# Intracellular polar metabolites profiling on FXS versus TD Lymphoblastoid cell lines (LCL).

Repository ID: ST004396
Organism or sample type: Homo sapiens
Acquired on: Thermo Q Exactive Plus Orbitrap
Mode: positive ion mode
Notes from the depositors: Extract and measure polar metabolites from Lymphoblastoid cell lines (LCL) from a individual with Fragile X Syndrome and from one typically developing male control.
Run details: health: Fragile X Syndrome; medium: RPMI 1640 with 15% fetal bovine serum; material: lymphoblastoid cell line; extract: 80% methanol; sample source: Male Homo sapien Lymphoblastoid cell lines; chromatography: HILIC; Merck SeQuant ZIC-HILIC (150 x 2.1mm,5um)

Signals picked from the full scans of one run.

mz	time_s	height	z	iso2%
116.071	402	5.3e8	1	-
71.069	402	1.0e6	-	-
156.042	402	4.1e5	-	-
138.053	402	4.0e5	-	-
157.097	403	3.6e6	1	-
234.077	403	2.7e6	1	-
117.068	403	1.8e6	1	-
250.051	403	1.4e6	-	-
327.158	403	8.1e5	1	-
117.077	403	4.8e5	-	-
445.164	403	4.0e5	-	-
116.059	404	1.2e6	-	-
170.092	407	1.1e6	1	-
90.092	409	7.3e6	1	-
86.097	409	7.0e6	-	-
130.159	409	4.7e6	-	-
74.097	409	3.4e6	-	-
182.081	409	1.6e6	1	-
124.039	409	1.5e6	-	-
105.111	409	7.7e5	-	-
72.081	409	5.6e5	1	-
124.040	412	1.5e6	-	-
128.071	414	1.6e6	1	-
83.061	416	6.7e5	1	-
146.980	417	1.0e6	-	-
130.159	419	4.9e6	-	-
131.118	419	7.7e5	-	-
74.097	420	3.5e6	-	-
122.081	420	3.4e6	1	-
100.112	420	7.3e5	-	-
164.067	420	5.9e5	1	18
128.954	420	4.3e5	-	-
162.112	422	5.4e7	1	-
123.040	425	6.3e5	1	-
162.106	425	4.3e5	-	-
160.133	426	1.4e6	1	6
105.111	426	5.1e5	-	-
162.119	426	4.1e5	-	-
146.117	427	9.5e6	1	-
83.061	427	7.1e5	-	-
